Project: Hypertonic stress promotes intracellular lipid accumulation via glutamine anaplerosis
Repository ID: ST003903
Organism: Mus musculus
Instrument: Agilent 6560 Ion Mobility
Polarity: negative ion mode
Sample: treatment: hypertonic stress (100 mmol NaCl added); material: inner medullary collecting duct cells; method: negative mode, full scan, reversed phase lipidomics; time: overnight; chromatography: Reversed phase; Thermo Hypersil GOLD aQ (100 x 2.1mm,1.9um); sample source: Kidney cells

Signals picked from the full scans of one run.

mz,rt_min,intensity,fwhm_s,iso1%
251.078,1.10,1.2e5,7,12
266.089,1.10,1.1e5,7,-
282.084,1.10,6.9e4,7,16
241.083,1.11,3.2e5,7,-
267.076,1.11,1.2e5,7,15
242.082,1.11,9.1e4,7,-
243.063,1.11,7.9e4,6,15
135.031,1.11,3.8e4,7,10
150.042,1.11,3.6e4,7,-
180.066,1.13,5.0e4,8,10
164.071,1.15,7.4e4,7,12
203.083,1.16,3.8e4,8,17
242.176,1.28,1.0e5,7,16
353.233,1.31,4.8e4,10,25
374.244,1.40,4.1e4,8,26
333.207,1.41,4.8e4,8,27
293.176,1.48,3.2e5,8,19
236.105,1.48,1.8e5,8,15
221.154,1.48,8.9e4,8,17
309.170,1.48,3.6e4,6,20
329.046,1.48,3.3e4,6,23
297.153,3.35,3.2e4,19,18
248.972,3.70,8.5e4,87,-
311.168,3.75,1.6e5,14,20
319.227,3.80,6.5e4,18,24
772.503,3.82,3.7e4,10,50
498.262,3.84,6.5e4,16,29
780.562,3.89,3.6e4,12,56
506.336,3.93,2.5e7,18,43
460.328,3.93,1.8e6,15,27
921.662,3.93,3.1e5,12,52
523.323,3.93,1.7e5,15,30
496.304,3.93,8.1e4,18,32
967.667,3.93,6.1e4,12,57
574.320,3.95,6.6e4,18,31
619.288,3.95,4.2e4,15,32
512.299,3.98,6.0e4,12,30
112.985,4.00,2.3e5,22,-
999.648,4.07,2.9e4,16,53
474.262,4.12,3.7e4,15,33
